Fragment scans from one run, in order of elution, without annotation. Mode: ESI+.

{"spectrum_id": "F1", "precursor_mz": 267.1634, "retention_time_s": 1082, "peak_list": {"267.1632": 100, "249.2202": 1, "227.9253": 3, "224.9791": 6, "169.0863": 1, "147.0441": 1, "109.1015": 1, "98.9844": 1}}

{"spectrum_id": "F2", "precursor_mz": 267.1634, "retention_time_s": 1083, "peak_list": {"249.8668": 8, "249.1726": 100, "221.2157": 13, "213.1707": 9, "211.0698": 14, "207.1434": 9, "197.1581": 14, "169.0234": 11, "155.1085": 9, "123.1551": 11}}

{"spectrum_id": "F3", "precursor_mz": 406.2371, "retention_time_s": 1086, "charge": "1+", "peak_list": {"179.0351": 53, "178.0274": 98, "163.0040": 33, "162.0087": 100, "148.9884": 4, "138.9928": 18, "137.0010": 38, "121.9775": 3, "120.9821": 12}}

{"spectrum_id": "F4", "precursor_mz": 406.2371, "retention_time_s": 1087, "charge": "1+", "peak_list": {"396.6724": 12, "391.6819": 19, "388.7533": 18, "387.9656": 16, "365.0810": 9, "317.1781": 16, "250.2520": 8, "177.9865": 100, "161.9947": 36, "136.8767": 17}}

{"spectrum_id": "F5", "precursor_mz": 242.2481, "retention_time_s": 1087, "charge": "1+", "peak_list": {"242.2478": 100, "102.0917": 1}}

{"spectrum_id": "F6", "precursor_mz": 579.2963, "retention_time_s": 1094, "peak_list": {"549.1566": 16, "523.1046": 35, "465.1794": 30, "441.3542": 54, "433.1526": 20, "409.1166": 27, "391.0102": 100, "327.0387": 17, "147.1168": 34, "117.0100": 36}}

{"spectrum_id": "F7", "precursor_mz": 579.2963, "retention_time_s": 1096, "peak_list": {"561.3726": 12, "549.1049": 17, "523.1685": 43, "521.4187": 5, "519.3949": 5, "467.0977": 11, "465.1536": 100, "441.3714": 12, "409.0833": 7, "391.0208": 15}}

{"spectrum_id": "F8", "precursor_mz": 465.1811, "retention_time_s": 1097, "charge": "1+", "peak_list": {"447.3006": 5, "433.1637": 100, "409.0983": 61, "387.1733": 65, "331.1416": 4, "258.9790": 10}}

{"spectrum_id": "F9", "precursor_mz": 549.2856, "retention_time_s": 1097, "peak_list": {"549.2931": 24, "462.2669": 100, "461.2630": 16, "444.2558": 23, "443.2483": 5, "342.3076": 19, "207.9979": 27, "193.1038": 4, "184.0727": 11, "117.0094": 4}}

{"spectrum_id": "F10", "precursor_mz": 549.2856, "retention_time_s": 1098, "peak_list": {"540.4464": 22, "532.2766": 31, "531.2876": 100, "514.4230": 26, "493.2138": 20, "491.2437": 15, "489.3898": 18, "462.2810": 59, "461.2045": 12, "444.2793": 70}}

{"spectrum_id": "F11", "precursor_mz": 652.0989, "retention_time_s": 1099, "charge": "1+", "peak_list": {"596.2603": 38, "547.0495": 11, "540.1885": 11, "220.1772": 47, "219.1740": 100, "184.0730": 34, "171.0654": 25, "163.1114": 17, "143.0702": 95, "115.0753": 49}}

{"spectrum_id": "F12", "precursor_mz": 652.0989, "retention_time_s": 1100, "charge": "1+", "peak_list": {"635.0134": 100, "633.7391": 18, "605.2787": 7, "596.3619": 58, "595.3131": 65, "563.3868": 8, "423.0361": 6, "220.1576": 19, "219.1669": 33, "171.0108": 8}}

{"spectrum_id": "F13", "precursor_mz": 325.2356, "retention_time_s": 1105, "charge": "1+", "peak_list": {"307.2170": 100, "297.3289": 13, "281.1265": 10, "269.2588": 15, "267.2701": 34, "255.2512": 12, "247.2101": 22, "233.1355": 10, "221.1263": 12, "205.1155": 26}}

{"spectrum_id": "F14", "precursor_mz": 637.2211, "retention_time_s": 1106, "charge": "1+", "peak_list": {"620.3157": 18, "619.2758": 43, "594.3464": 18, "581.2975": 100, "552.4429": 16, "505.3546": 19, "491.4006": 82, "463.2894": 52, "427.3574": 16, "369.2108": 16}}

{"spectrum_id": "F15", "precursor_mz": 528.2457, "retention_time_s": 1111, "peak_list": {"511.2250": 62, "510.3708": 15, "353.1713": 100, "352.3477": 3, "297.0840": 5, "283.1567": 10, "269.0752": 4, "195.1210": 43, "125.1242": 4}}

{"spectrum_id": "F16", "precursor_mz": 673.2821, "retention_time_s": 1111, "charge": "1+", "peak_list": {"617.2189": 56, "561.1570": 100, "505.0941": 27, "387.1487": 21, "331.0860": 21, "198.9919": 8}}

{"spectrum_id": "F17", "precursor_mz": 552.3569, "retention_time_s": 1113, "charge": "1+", "peak_list": {"186.0775": 23, "185.0768": 35, "184.0732": 100}}

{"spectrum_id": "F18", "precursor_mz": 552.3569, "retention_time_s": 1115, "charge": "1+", "peak_list": {"535.2711": 8, "534.2476": 13, "509.2244": 17, "506.3091": 4, "185.9985": 28, "184.9666": 37, "183.9694": 100}}

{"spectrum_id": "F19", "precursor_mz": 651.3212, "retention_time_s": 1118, "peak_list": {"595.2582": 74, "539.1946": 12, "377.0898": 4, "219.1741": 100, "163.1117": 22}}

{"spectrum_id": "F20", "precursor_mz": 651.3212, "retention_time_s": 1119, "peak_list": {"633.2228": 10, "596.2307": 4, "595.3351": 100, "477.3657": 3, "423.1817": 4, "219.0890": 38}}

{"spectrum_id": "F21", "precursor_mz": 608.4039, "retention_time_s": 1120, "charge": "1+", "peak_list": {"576.3697": 5, "463.3009": 7, "273.1817": 4, "184.0732": 100, "133.0856": 5, "100.1125": 4}}

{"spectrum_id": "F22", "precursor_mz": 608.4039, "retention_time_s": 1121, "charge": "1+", "peak_list": {"603.6574": 91, "591.0380": 100, "578.3024": 56, "576.5455": 41, "566.3254": 26, "552.2954": 33, "546.4435": 32, "463.4064": 43, "462.4518": 30, "184.0144": 45}}

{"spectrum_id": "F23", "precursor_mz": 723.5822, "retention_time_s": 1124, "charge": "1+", "peak_list": {"706.6101": 67, "705.4973": 100, "696.2548": 71, "687.2822": 34, "679.1692": 41, "625.6812": 50, "599.4944": 47, "495.2805": 53, "426.1665": 78, "425.4176": 49}}

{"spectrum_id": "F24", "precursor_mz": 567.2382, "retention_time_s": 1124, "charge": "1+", "peak_list": {"509.2786": 100, "509.1399": 5, "429.3235": 3, "338.2382": 6, "308.2267": 12, "295.1944": 22, "285.1736": 27, "277.1841": 27, "267.1637": 23, "184.0730": 8}}

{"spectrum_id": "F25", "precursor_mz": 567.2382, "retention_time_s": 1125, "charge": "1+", "peak_list": {"550.3585": 4, "549.2500": 21, "531.2756": 4, "511.2317": 4, "509.2596": 100, "507.3599": 4, "339.1689": 3}}

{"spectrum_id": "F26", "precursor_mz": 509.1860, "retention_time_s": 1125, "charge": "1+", "peak_list": {"509.1851": 39, "453.1223": 49, "397.0597": 45, "368.2876": 19, "321.0286": 18, "241.0623": 40, "223.0516": 100, "184.0731": 96, "175.0152": 6, "159.0804": 37}}

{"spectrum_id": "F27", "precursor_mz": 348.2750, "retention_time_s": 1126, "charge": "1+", "peak_list": {"331.2630": 21, "317.0995": 28, "305.0276": 94, "288.1552": 23, "261.0363": 45, "215.0333": 45, "138.9922": 43, "136.0614": 100, "113.0607": 52, "99.0318": 21}}

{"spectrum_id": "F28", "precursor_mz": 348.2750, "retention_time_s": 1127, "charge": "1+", "peak_list": {"331.3414": 11, "330.1534": 100, "313.2864": 35, "312.2603": 11, "306.1685": 13, "291.0133": 16, "262.9692": 20, "248.9775": 11, "242.2786": 20, "136.1540": 27}}

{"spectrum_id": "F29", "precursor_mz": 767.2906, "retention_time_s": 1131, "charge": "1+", "peak_list": {"767.2892": 81, "433.1195": 100, "417.0888": 6, "415.1088": 27, "399.0777": 55, "359.0466": 3, "273.1800": 7}}

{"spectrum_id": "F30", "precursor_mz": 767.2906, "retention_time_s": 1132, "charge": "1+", "peak_list": {"415.1078": 100, "399.0580": 27}}

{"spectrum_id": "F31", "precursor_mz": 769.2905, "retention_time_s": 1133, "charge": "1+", "peak_list": {"769.2891": 95, "435.1178": 100, "434.1229": 9, "433.1191": 11, "419.0865": 6, "417.1077": 26, "401.0763": 54, "400.0815": 5, "399.0789": 5}}

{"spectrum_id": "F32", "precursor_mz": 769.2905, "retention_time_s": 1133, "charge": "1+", "peak_list": {"621.3438": 9, "563.1909": 10, "417.0833": 100, "416.1059": 9, "415.0488": 8, "401.0245": 28}}

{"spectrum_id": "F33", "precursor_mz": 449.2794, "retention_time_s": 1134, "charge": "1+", "peak_list": {"432.1817": 12, "431.3806": 37, "421.3072": 8, "417.2036": 30, "413.2788": 9, "393.1135": 54, "389.2436": 10, "361.2702": 7, "255.1720": 53, "242.9703": 100}}

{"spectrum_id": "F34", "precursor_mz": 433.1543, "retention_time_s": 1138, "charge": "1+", "peak_list": {"377.0842": 100, "335.1746": 92, "322.9232": 5, "321.0046": 32, "279.0887": 31, "271.1974": 10, "244.9406": 10, "223.0114": 7, "215.1038": 8}}

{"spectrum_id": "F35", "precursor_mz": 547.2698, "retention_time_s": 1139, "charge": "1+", "peak_list": {"538.8461": 7, "530.4183": 55, "529.3749": 51, "519.3019": 6, "504.3868": 10, "503.4124": 17, "491.2679": 100, "490.2415": 37, "489.2085": 12, "487.3178": 18}}

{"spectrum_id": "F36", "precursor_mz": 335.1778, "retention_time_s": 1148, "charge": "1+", "peak_list": {"307.1646": 5, "294.0462": 13, "291.0414": 4, "283.2007": 8, "279.1421": 100, "277.2049": 45, "243.1397": 5, "223.0490": 41, "197.1297": 11, "193.0083": 10}}

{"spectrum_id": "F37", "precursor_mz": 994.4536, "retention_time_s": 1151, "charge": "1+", "peak_list": {"976.2899": 100, "951.8975": 53, "950.4625": 55, "936.8958": 50, "910.2281": 59, "909.5377": 79, "854.4969": 40, "808.7555": 70, "787.5286": 63, "580.3734": 40}}

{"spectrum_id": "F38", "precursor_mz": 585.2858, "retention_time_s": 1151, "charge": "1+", "peak_list": {"499.2077": 13, "473.9825": 4, "433.1469": 6, "432.7255": 4, "258.1986": 4, "238.1353": 5, "227.2048": 4, "152.8051": 4, "140.1073": 4, "97.0761": 100}}

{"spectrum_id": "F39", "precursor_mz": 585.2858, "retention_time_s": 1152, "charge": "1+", "peak_list": {"577.0953": 25, "576.3367": 23, "568.4386": 83, "567.4246": 100, "566.7280": 36, "555.0907": 24, "527.2238": 27, "525.3383": 35, "500.3411": 23, "356.2640": 23}}

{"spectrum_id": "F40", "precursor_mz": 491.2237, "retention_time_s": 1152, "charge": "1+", "peak_list": {"491.2211": 100, "435.1600": 42, "434.1571": 11, "379.0973": 52, "378.0947": 27, "377.0891": 8, "323.0341": 24, "322.0321": 17, "321.0270": 8, "147.0209": 8}}

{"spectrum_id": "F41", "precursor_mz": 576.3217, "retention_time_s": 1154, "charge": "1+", "peak_list": {"576.3185": 34, "559.4066": 64, "558.3973": 20, "557.5491": 10, "531.2826": 67, "520.4597": 8, "518.3334": 7, "516.2561": 9, "433.0788": 100, "207.1849": 9}}

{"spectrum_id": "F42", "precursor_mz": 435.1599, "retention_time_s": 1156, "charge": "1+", "peak_list": {"417.2182": 8, "379.0525": 100, "378.0813": 22, "337.1100": 22, "324.8526": 23, "322.8785": 91, "322.0905": 15, "320.8737": 26, "281.0644": 16, "228.9100": 9}}

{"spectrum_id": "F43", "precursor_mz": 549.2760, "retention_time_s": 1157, "peak_list": {"462.2677": 100, "461.2614": 21, "444.2557": 24, "377.0840": 11, "344.0365": 9, "342.3089": 23, "207.9983": 37, "193.8997": 8, "185.0784": 9, "184.0730": 52}}

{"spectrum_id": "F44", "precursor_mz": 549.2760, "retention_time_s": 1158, "peak_list": {"531.3563": 100, "530.6998": 29, "505.1067": 19, "489.0111": 22, "462.3090": 72, "461.3405": 26, "444.3283": 92, "443.2699": 39, "207.9628": 27, "184.0161": 23}}

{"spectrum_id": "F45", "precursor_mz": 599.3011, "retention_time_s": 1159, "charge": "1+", "peak_list": {"581.3610": 100, "563.2042": 25, "557.1989": 26, "541.0974": 38, "539.4643": 42, "518.7939": 24, "481.0669": 38, "438.3896": 25, "371.2614": 42, "235.0529": 25}}

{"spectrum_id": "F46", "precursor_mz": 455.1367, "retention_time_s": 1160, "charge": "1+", "peak_list": {"446.8870": 100, "438.4053": 18, "437.3300": 54, "436.2778": 28, "419.3167": 10, "415.2992": 16, "397.0946": 9, "375.2004": 25, "367.2650": 8, "213.1441": 37}}

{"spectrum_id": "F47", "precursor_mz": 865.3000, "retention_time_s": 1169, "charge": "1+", "peak_list": {"847.2201": 100, "821.4324": 32, "806.2432": 30, "780.6088": 51, "779.8414": 52, "778.4530": 39, "777.5630": 58, "680.5573": 29, "433.2144": 83, "377.1197": 33}}

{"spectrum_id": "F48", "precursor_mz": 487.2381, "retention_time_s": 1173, "peak_list": {"487.2375": 43, "431.1748": 4, "281.0703": 73, "235.1094": 100, "217.0989": 34}}

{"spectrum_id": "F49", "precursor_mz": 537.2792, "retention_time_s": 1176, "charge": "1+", "peak_list": {"520.1526": 20, "519.2747": 15, "504.0909": 7, "417.1626": 16, "399.1769": 100, "321.0998": 11, "313.1256": 16, "297.0759": 14, "295.1088": 40, "193.0369": 19}}

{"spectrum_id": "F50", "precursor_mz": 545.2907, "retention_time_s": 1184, "peak_list": {"487.2372": 100, "486.2663": 31, "353.1870": 19, "284.2669": 30, "283.2621": 41, "281.0704": 41, "235.1087": 32, "216.1318": 17, "215.1276": 17, "187.1320": 25}}

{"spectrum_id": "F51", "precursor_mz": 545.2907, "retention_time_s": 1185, "peak_list": {"536.7731": 3, "528.2545": 6, "527.3063": 13, "489.2095": 4, "487.2030": 100, "486.4583": 9, "485.3075": 8, "353.1884": 4, "283.2309": 8, "216.0332": 4}}

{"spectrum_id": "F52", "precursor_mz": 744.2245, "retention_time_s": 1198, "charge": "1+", "peak_list": {"726.4700": 19, "725.6442": 30, "717.2279": 100, "684.4791": 33, "659.2211": 31, "641.2319": 12, "603.1298": 11, "535.0527": 8, "504.3931": 9, "184.1183": 14}}

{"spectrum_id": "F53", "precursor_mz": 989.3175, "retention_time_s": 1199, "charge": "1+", "peak_list": {"527.1318": 100, "526.1526": 19, "525.1770": 21}}

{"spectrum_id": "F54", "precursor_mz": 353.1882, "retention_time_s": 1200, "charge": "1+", "peak_list": {"336.3326": 10, "335.2258": 60, "310.8671": 5, "297.1339": 38, "293.3672": 10, "279.2322": 6, "215.0730": 100, "185.0937": 12, "159.0085": 45, "83.1009": 14}}

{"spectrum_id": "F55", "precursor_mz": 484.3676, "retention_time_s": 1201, "peak_list": {"467.4093": 29, "466.2281": 23, "453.1871": 5, "449.1885": 3, "425.1964": 6, "424.2912": 6, "423.2761": 13, "106.1339": 5, "105.0792": 40, "104.0707": 100}}

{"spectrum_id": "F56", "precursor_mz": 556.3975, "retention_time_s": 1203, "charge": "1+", "peak_list": {"556.3966": 49, "184.0731": 21, "104.1071": 100}}

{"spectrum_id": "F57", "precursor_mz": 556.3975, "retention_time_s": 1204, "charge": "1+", "peak_list": {"547.8640": 19, "539.3869": 100, "538.3314": 64, "513.5236": 25, "512.5627": 13, "497.4177": 21, "496.2432": 16, "469.2827": 15, "415.4141": 97, "371.2421": 22}}

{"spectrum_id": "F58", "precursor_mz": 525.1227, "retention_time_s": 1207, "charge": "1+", "peak_list": {"508.4132": 4, "507.3888": 20, "506.4826": 11, "493.1211": 100, "469.2498": 5, "465.2959": 5, "464.2067": 4, "462.2496": 4, "385.1879": 15, "184.0592": 43}}

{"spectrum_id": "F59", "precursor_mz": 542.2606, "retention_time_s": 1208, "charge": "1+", "peak_list": {"525.2509": 60, "524.5229": 11, "367.1938": 100, "311.1875": 5, "297.1047": 7, "283.1905": 16, "215.0528": 7, "209.1217": 55, "139.0698": 4}}

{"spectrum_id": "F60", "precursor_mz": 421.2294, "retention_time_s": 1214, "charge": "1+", "peak_list": {"365.1665": 100, "309.1039": 27, "267.2874": 19, "266.2841": 34}}

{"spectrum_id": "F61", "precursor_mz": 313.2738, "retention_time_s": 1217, "peak_list": {"295.1893": 52, "283.2458": 23, "267.1978": 20, "253.1494": 27, "229.1390": 25, "211.2453": 23, "204.9941": 32, "193.0901": 30, "183.1014": 35, "85.0567": 100}}

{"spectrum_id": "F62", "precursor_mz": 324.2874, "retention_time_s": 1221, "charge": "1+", "peak_list": {"324.2874": 100, "306.1697": 1, "268.1690": 2, "264.9869": 2, "264.0049": 1, "247.7951": 1, "222.9765": 1, "212.1070": 1, "123.1166": 1, "114.0924": 1}}

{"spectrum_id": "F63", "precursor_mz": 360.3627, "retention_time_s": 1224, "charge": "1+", "peak_list": {"360.3584": 100, "268.2679": 1, "240.2329": 21, "136.0875": 2, "119.0255": 12}}

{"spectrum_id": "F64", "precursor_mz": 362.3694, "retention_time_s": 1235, "peak_list": {"362.3694": 100, "244.2909": 1, "243.2875": 1, "242.2748": 4, "241.2720": 6, "240.2685": 1, "121.0923": 5, "120.0889": 19, "119.0856": 17}}

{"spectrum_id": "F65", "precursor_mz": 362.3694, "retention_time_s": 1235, "peak_list": {"344.2499": 6, "318.3916": 5, "244.2828": 12, "243.2644": 25, "242.2228": 100, "241.2400": 98, "240.2471": 25, "121.0901": 7, "120.0956": 55, "119.0193": 39}}

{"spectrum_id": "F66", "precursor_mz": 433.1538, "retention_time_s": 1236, "peak_list": {"433.1538": 51, "377.0919": 5, "322.9154": 4, "320.9188": 5, "244.9975": 5, "212.9467": 3, "210.9500": 29, "208.9529": 20, "98.9843": 100}}

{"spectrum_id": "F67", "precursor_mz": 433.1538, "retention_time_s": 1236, "peak_list": {"415.3771": 7, "377.0620": 19, "322.8885": 69, "321.6617": 5, "320.8452": 100, "318.9313": 11, "279.1549": 4, "210.9395": 9, "208.9326": 7}}

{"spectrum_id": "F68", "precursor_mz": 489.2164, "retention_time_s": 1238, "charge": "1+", "peak_list": {"480.4842": 17, "472.2974": 18, "471.3432": 21, "470.5367": 7, "448.1053": 7, "447.2739": 7, "433.1066": 100, "429.3523": 7, "400.8845": 19, "377.1564": 39}}

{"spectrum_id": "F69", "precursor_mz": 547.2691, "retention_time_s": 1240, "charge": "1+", "peak_list": {"538.5450": 12, "530.4683": 100, "529.3035": 55, "511.4885": 10, "503.4367": 12, "489.3148": 12, "488.3199": 24, "487.2610": 15, "427.3045": 9, "389.3083": 23}}

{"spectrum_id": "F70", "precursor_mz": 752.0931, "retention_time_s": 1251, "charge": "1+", "peak_list": {"735.0033": 100, "733.4578": 7, "654.5906": 5, "653.6116": 34, "170.9665": 8}}

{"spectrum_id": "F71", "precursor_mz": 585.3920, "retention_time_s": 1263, "peak_list": {"221.1805": 41, "220.1776": 100, "219.1741": 85, "163.1118": 3, "133.0860": 9}}

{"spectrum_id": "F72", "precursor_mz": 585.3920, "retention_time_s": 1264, "peak_list": {"568.4691": 45, "567.4836": 23, "566.6608": 4, "527.2933": 4, "512.3099": 7, "456.2315": 4, "371.3108": 4, "221.0589": 48, "220.0827": 100, "219.0785": 82}}

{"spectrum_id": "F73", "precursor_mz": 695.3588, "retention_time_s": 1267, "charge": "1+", "peak_list": {"639.4596": 6, "614.6501": 6, "610.3213": 100, "414.0608": 6, "410.1561": 8, "218.0254": 7, "216.9946": 6, "202.1908": 7, "193.1872": 6, "184.0724": 13}}

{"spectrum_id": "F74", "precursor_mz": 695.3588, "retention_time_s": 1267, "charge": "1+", "peak_list": {"678.5710": 12, "677.4448": 10, "676.7695": 7, "658.8763": 5, "649.5043": 7, "639.3165": 7, "637.6107": 4, "635.2001": 4, "611.2353": 8, "610.3159": 100}}

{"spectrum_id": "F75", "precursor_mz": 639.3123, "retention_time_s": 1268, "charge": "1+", "peak_list": {"639.3118": 15, "583.2487": 100, "582.2464": 21, "527.1863": 34, "526.1836": 16, "471.1234": 3, "395.0918": 7, "394.0899": 8, "393.0865": 5, "338.0271": 4}}

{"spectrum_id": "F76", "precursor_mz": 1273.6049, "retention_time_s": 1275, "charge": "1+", "peak_list": {"637.3104": 100, "581.2507": 37, "525.1947": 15}}

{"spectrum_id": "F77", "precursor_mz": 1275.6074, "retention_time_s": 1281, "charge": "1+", "peak_list": {"1064.0546": 5, "639.2273": 34, "638.3068": 100, "637.4389": 49, "583.1523": 11, "582.3309": 37, "581.2132": 23, "527.1036": 5, "526.1763": 12, "525.2921": 7}}

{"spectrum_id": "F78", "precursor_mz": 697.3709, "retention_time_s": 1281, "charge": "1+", "peak_list": {"659.2878": 7, "638.0015": 3, "637.3071": 22, "591.4731": 3, "581.2424": 100, "527.1642": 4, "525.1860": 23, "469.1089": 6, "393.0845": 11, "337.0204": 4}}

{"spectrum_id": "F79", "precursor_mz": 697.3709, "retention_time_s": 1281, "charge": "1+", "peak_list": {"668.2897": 17, "660.0392": 8, "659.2200": 34, "653.0255": 10, "641.2713": 14, "637.5262": 100, "577.6285": 19, "452.2852": 13, "441.2793": 11, "257.1597": 7}}

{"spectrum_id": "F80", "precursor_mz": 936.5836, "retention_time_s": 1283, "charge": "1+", "peak_list": {"849.5614": 61, "820.5497": 54, "796.1569": 50, "751.4645": 72, "687.1877": 100, "653.4821": 82, "617.1273": 90, "567.3015": 60, "504.8793": 49, "300.0782": 81}}

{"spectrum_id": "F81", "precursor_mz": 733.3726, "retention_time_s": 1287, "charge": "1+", "peak_list": {"716.5426": 54, "715.5511": 100, "706.2964": 36, "698.2739": 54, "688.6248": 34, "659.4135": 50, "656.2023": 95, "645.2693": 35, "635.6412": 27, "504.4799": 29}}

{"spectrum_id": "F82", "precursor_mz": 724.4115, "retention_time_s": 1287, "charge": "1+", "peak_list": {"720.1453": 57, "707.3160": 47, "698.2246": 100, "681.4836": 50, "665.5621": 60, "626.5895": 49, "541.4028": 39, "506.2056": 44, "493.6022": 38, "299.1998": 42}}

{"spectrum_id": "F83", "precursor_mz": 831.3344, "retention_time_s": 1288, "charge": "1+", "peak_list": {"820.7793": 11, "807.0908": 26, "795.3979": 46, "787.4781": 100, "646.2939": 19, "607.3054": 25, "570.9663": 29, "429.4519": 22, "183.9540": 36}}

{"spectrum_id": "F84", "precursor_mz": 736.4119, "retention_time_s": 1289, "peak_list": {"719.2657": 100, "701.3551": 21, "681.2764": 83, "680.6691": 29, "677.5085": 15, "658.3600": 15, "647.2133": 20, "638.4141": 24, "548.8574": 20, "430.3190": 13}}

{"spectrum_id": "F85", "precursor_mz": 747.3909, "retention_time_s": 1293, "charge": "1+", "peak_list": {"742.2317": 43, "737.7496": 100, "726.4282": 40, "721.1176": 46, "706.9434": 44, "686.4237": 58, "676.6212": 36, "659.4543": 27, "447.0954": 48, "183.9570": 35}}

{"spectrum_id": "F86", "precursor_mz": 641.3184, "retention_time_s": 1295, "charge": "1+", "peak_list": {"641.3154": 8, "585.2541": 100, "584.2516": 33, "529.1916": 33, "528.1899": 28, "413.0393": 6, "397.0948": 9, "396.0943": 13, "395.0922": 10, "340.0299": 6}}

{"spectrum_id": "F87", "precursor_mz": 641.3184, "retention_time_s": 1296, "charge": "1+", "peak_list": {"623.4872": 4, "585.2440": 100, "584.2493": 32, "583.5263": 5, "301.1180": 5}}

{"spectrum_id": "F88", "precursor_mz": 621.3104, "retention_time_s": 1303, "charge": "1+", "peak_list": {"565.2462": 100, "509.2453": 7, "353.1210": 64}}

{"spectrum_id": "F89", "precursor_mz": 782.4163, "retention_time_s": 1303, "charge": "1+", "peak_list": {"723.4877": 6, "660.2833": 5, "599.5002": 20, "577.5181": 12, "527.0402": 3, "525.1683": 4, "251.7271": 4, "184.0732": 100, "146.9818": 34, "137.1380": 3}}

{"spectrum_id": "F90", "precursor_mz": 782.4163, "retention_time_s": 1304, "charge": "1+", "peak_list": {"764.1655": 9, "738.2605": 14, "723.5380": 100, "722.4144": 10, "719.2765": 9, "684.5752": 10, "662.3671": 8, "660.4137": 7, "599.4110": 7, "184.0523": 7}}

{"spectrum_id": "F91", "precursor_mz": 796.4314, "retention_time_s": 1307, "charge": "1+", "peak_list": {"796.4419": 100, "779.6765": 16, "778.6471": 28, "750.5901": 10, "737.6851": 61, "736.4365": 35, "709.6578": 10, "698.6027": 12, "659.3292": 10, "589.6567": 18}}

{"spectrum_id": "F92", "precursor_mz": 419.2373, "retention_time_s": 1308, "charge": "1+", "peak_list": {"401.2202": 3, "297.1119": 100, "221.0923": 41, "219.0624": 6, "193.0519": 16, "117.0248": 21}}

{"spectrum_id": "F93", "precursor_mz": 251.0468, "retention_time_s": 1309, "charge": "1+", "peak_list": {"233.0977": 100, "209.1802": 9, "207.1484": 5, "193.0927": 8, "191.0205": 12, "181.1433": 6, "174.9451": 49, "135.0590": 11, "123.0584": 9, "117.1242": 11}}

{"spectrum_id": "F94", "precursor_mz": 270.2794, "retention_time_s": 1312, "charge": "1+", "peak_list": {"253.1928": 34, "252.2191": 70, "234.2936": 11, "228.2569": 9, "217.2069": 5, "206.9491": 5, "158.1594": 100, "155.1645": 3, "126.1648": 4, "71.0578": 4}}

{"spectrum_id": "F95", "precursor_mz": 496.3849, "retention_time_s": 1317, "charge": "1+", "peak_list": {"479.3794": 100, "478.3287": 15}}

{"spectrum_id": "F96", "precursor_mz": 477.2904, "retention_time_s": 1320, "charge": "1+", "peak_list": {"467.9649": 12, "460.3781": 59, "459.3436": 100, "458.3438": 13, "441.5045": 26, "435.4264": 22, "421.2823": 14, "418.1612": 16, "373.1921": 38, "357.3370": 25}}

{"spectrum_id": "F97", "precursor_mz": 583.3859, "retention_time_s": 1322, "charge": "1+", "peak_list": {"527.1860": 35, "526.1836": 9, "471.1233": 6, "470.1197": 3, "395.0914": 8, "394.0891": 7, "339.0286": 5, "338.0268": 6, "337.0240": 4, "219.1743": 100}}

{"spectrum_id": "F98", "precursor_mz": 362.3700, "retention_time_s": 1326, "peak_list": {"362.3693": 100, "270.3069": 7, "269.3034": 11, "268.2999": 3, "92.0577": 4, "91.0544": 6}}

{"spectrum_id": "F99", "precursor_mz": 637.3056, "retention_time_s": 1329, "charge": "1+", "peak_list": {"637.3047": 12, "581.2426": 100, "525.1797": 41, "469.1175": 6, "393.0860": 17, "337.0233": 7}}

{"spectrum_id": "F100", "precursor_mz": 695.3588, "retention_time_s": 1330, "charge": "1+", "peak_list": {"685.8941": 20, "678.3239": 26, "677.4322": 49, "666.4662": 19, "659.1590": 24, "651.2108": 25, "637.4308": 21, "635.3742": 100, "610.4073": 78, "597.5147": 44}}

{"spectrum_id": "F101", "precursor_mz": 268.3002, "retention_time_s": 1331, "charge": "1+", "peak_list": {"251.2438": 100, "250.2757": 61, "232.1793": 12, "221.1391": 10, "213.0279": 19, "204.1841": 9, "194.2072": 10, "170.1898": 9, "153.1002": 11, "112.1255": 14}}

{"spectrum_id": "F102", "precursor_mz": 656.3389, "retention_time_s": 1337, "peak_list": {"639.3044": 26, "638.3283": 100, "637.6893": 23, "600.1893": 91, "598.8248": 13, "596.0259": 13, "571.1251": 39, "508.3341": 12, "400.1084": 19, "383.1556": 13}}

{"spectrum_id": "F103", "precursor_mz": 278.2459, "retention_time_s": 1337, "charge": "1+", "peak_list": {"278.2454": 100, "263.2135": 4, "231.9004": 3, "183.0650": 3, "140.9180": 3, "123.9571": 4, "122.9546": 3, "118.8669": 3}}

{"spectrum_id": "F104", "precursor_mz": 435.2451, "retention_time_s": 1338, "peak_list": {"435.2453": 17, "379.1823": 100, "323.1198": 4, "210.9500": 8, "98.9843": 25}}

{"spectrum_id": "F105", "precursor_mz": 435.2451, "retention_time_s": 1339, "peak_list": {"379.1562": 100, "324.8575": 10, "322.9669": 25, "320.8864": 8}}

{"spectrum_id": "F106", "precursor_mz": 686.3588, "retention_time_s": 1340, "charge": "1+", "peak_list": {"669.3630": 38, "668.4156": 69, "652.5938": 11, "650.1380": 11, "627.4661": 15, "498.2310": 15, "431.1328": 100, "430.1184": 30, "429.0815": 36, "357.1169": 18}}

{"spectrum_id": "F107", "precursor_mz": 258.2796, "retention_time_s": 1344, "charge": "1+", "peak_list": {"241.0982": 26, "240.2237": 100, "230.2292": 9, "201.9089": 11, "198.1742": 5, "188.0204": 5, "181.0788": 9, "176.1172": 6, "145.1625": 5, "58.0556": 6}}

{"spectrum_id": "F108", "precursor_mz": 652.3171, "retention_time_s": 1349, "peak_list": {"635.0242": 72, "634.2104": 90, "609.2041": 77, "595.3195": 100, "594.4328": 38, "593.3118": 39, "567.3251": 71, "528.6516": 55, "470.5292": 50, "404.8676": 56}}

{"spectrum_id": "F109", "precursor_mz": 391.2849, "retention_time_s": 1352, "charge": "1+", "peak_list": {"373.3409": 10, "285.2462": 4, "279.1112": 100, "260.9987": 27, "251.0458": 43, "195.0791": 9, "167.0482": 18, "148.9655": 83, "113.0528": 32}}

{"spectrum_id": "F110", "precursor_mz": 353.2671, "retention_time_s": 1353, "peak_list": {"335.3692": 71, "317.2814": 81, "275.2269": 31, "193.2180": 98, "191.1934": 57, "165.0865": 51, "151.0771": 100, "137.0985": 42, "123.0351": 76, "109.1483": 69}}

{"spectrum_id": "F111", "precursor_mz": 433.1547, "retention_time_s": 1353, "peak_list": {"433.1540": 22, "377.0915": 17, "322.9164": 3, "321.0286": 7, "320.9196": 4, "244.9976": 5, "212.9472": 4, "210.9501": 29, "208.9530": 21, "98.9843": 100}}

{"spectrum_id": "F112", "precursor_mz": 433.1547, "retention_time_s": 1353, "peak_list": {"415.3262": 7, "377.0904": 83, "322.8772": 66, "322.0051": 4, "320.9218": 100, "319.0080": 11, "235.1396": 5, "210.9821": 8, "208.9442": 8}}

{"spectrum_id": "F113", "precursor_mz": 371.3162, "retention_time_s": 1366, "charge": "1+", "peak_list": {"355.0160": 48, "354.1107": 6, "353.1459": 21, "328.9629": 39, "310.9936": 8, "259.1041": 100, "241.0619": 25, "194.9130": 8, "146.9734": 17, "128.9670": 22}}

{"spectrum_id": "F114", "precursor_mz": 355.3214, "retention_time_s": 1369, "peak_list": {"339.0878": 10, "338.3077": 28, "337.2777": 96, "313.2223": 13, "295.2504": 100, "266.9831": 61, "263.2555": 13, "175.1507": 12, "127.0713": 26, "109.1402": 33}}

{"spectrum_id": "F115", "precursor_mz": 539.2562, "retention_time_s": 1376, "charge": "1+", "peak_list": {"483.1936": 100, "253.0967": 17, "231.0216": 32, "174.9746": 13, "159.0457": 38, "131.0160": 4}}

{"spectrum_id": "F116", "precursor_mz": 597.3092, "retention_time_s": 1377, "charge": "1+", "peak_list": {"588.6707": 22, "579.4453": 100, "578.6376": 21, "569.3168": 13, "561.3557": 20, "541.2067": 28, "539.3555": 11, "537.5695": 12, "387.2053": 19, "219.2105": 10}}

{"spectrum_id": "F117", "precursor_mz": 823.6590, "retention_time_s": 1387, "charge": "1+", "peak_list": {"806.4568": 45, "805.5170": 70, "787.4839": 16, "785.0447": 31, "765.3671": 29, "764.5228": 34, "763.4990": 23, "751.1364": 18, "725.4830": 100, "640.4996": 21}}

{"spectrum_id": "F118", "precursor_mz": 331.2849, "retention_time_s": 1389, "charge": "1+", "peak_list": {"313.3231": 100, "285.1439": 5, "259.9923": 3, "255.0040": 7, "253.1313": 13, "247.2809": 6, "203.2041": 12, "177.1198": 5, "135.0107": 4}}

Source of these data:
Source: Homo sapiens
Acquired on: LTQ Orbitrap Velos
Preparation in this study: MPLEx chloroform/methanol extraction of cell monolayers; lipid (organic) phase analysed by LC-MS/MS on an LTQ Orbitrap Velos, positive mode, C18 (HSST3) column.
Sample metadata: treatment: pandemic H1N1 influenza virus (Cal04); material: cultured lung cells, lipid extract; extract: MPLEx chloroform/methanol, organic phase (lipids); method: lipidomics LC-MS/MS, positive mode, C18 column, LTQ Orbitrap Velos; time: 12 h; strain: Calu-3
Data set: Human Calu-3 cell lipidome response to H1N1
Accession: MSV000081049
